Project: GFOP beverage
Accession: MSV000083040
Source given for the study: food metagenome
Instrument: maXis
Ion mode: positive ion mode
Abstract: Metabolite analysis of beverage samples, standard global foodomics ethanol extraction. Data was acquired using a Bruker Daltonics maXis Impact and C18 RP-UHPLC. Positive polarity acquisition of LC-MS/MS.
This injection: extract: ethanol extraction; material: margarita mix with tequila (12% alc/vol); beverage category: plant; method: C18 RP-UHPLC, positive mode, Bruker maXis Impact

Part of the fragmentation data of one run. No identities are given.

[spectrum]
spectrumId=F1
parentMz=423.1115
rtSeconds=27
(215.015 0.32) / (229.032 0.70) /
(230.035 0.06) / (231.084 1.00) /
(232.086 0.06)

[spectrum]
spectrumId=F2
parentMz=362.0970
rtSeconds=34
(85.030 0.06) / (97.031 0.07) /
(127.039 0.24) / (145.049 0.14) /
(157.050 0.04) / (185.042 0.31) /
(189.010 0.04) / (191.039 0.04) /
(200.044 0.06) / (201.005 0.04) /
(203.053 1.00) / (204.051 0.05) /
(261.030 0.04) / (279.037 0.07)

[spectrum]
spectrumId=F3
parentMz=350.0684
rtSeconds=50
(120.008 0.39) / (134.005 0.30) /
(143.010 0.77) / (148.021 0.26) /
(153.013 0.33) / (157.026 1.00) /
(166.002 0.22) / (182.016 0.22) /
(189.005 0.29) / (191.021 0.21) /
(196.014 0.26) / (203.020 0.69) /
(205.017 0.26) / (240.039 0.35)

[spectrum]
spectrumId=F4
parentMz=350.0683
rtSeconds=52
(120.007 0.31) / (134.005 0.29) /
(143.010 0.60) / (144.007 0.22) /
(148.021 0.27) / (153.012 0.28) /
(157.026 1.00) / (166.003 0.33) /
(182.014 0.24) / (189.006 0.24) /
(191.022 0.22) / (203.020 0.71) /
(205.018 0.23) / (240.039 0.39)

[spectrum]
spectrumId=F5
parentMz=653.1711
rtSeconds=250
(103.040 0.03) / (127.040 0.12) /
(145.047 0.06) / (187.061 0.04) /
(347.077 1.00) / (348.077 0.17) /
(349.073 0.03) / (622.033 0.04)

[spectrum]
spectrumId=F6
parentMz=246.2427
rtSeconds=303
(70.067 0.04) / (88.077 0.14) /
(102.093 0.04) / (106.085 0.09) /
(184.207 0.05) / (202.217 0.06) /
(228.233 0.14) / (229.234 0.05) /
(246.241 1.00)

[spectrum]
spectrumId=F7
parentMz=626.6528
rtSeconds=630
(190.898 0.04) / (456.990 0.03) /
(476.998 0.05) / (478.997 0.06) /
(539.999 0.04) / (541.008 0.15) /
(542.020 0.05) / (559.024 0.04) /
(622.034 0.03) / (623.034 1.00) /
(624.035 0.68) / (625.038 0.11)

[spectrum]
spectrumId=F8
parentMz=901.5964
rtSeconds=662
(87.043 0.05) / (229.142 0.03) /
(307.262 0.04) / (417.247 0.05) /
(533.334 0.04) / (591.375 0.04) /
(649.412 0.03) / (650.415 0.04) /
(707.444 0.03) / (765.509 0.03) /
(901.596 1.00)

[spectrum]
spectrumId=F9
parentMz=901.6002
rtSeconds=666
(365.101 0.04) / (899.130 0.06) /
(901.599 1.00)

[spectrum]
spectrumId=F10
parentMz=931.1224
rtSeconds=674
(417.246 0.03) / (533.329 0.03) /
(649.433 0.04) / (707.447 0.06) /
(708.454 0.02) / (765.501 0.03) /
(881.585 0.02) / (928.148 0.02) /
(928.645 0.03) / (931.121 1.00)

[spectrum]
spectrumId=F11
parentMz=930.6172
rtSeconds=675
(87.048 0.04) / (365.102 0.04) /
(417.248 0.03) / (533.328 0.03) /
(591.375 0.03) / (707.450 0.05) /
(907.617 0.03) / (930.618 1.00)

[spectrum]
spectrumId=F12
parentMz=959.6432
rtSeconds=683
(99.081 0.03) / (175.136 0.02) /
(307.263 0.03) / (475.290 0.03) /
(649.412 0.04) / (683.472 0.02) /
(707.457 0.03) / (823.535 0.03) /
(881.590 0.04) / (957.164 0.03) /
(959.637 1.00)

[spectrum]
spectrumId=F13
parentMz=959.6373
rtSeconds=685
(87.045 0.03) / (365.107 0.03) /
(475.294 0.03) / (534.340 0.03) /
(591.367 0.03) / (649.408 0.03) /
(650.417 0.02) / (707.457 0.04) /
(765.500 0.04) / (823.544 0.05) /
(957.171 0.04) / (957.661 0.03) /
(959.641 1.00)

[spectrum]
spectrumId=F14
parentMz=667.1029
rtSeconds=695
(365.104 0.06) / (423.273 0.05) /
(651.771 0.08) / (667.106 1.00)

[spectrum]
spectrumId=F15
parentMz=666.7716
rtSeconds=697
(365.096 0.07) / (475.293 0.07) /
(481.297 0.05) / (533.338 0.05) /
(651.777 0.07) / (652.103 0.05) /
(666.771 1.00)

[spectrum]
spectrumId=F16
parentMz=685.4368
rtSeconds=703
(685.346 0.03) / (685.435 1.00)

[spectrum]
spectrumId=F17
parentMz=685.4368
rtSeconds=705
(685.273 0.01) / (685.436 1.00)

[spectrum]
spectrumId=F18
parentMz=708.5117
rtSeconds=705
(439.207 0.07) / (495.266 0.65) /
(496.269 0.18) / (497.276 0.06) /
(551.330 0.94) / (552.334 0.32) /
(553.334 0.06) / (607.391 1.00) /
(608.395 0.37) / (609.398 0.07) /
(663.454 0.91) / (664.458 0.38) /
(665.458 0.12) / (708.512 0.05)

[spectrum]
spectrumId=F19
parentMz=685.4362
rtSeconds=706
(685.436 1.00)

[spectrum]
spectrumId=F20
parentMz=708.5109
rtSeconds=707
(439.206 0.12) / (440.207 0.05) /
(495.267 0.73) / (496.270 0.21) /
(551.329 1.00) / (552.333 0.38) /
(553.334 0.08) / (607.393 1.00) /
(608.396 0.49) / (609.399 0.07) /
(663.454 0.97) / (664.458 0.49) /
(665.464 0.12) / (708.505 0.04)

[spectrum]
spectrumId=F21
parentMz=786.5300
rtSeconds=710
(123.091 0.09) / (124.086 1.00) /
(125.082 0.24) / (127.085 0.10) /
(495.265 0.06) / (496.276 0.05) /
(551.329 0.07) / (607.392 0.05) /
(663.455 0.04)

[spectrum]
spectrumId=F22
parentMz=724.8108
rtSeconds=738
(475.292 0.09) / (685.434 0.69) /
(686.447 0.38) / (687.447 0.12) /
(709.483 0.17) / (709.807 0.11) /
(721.516 0.14) / (724.814 1.00)

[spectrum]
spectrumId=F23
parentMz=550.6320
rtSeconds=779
(107.966 0.05) / (550.630 1.00)
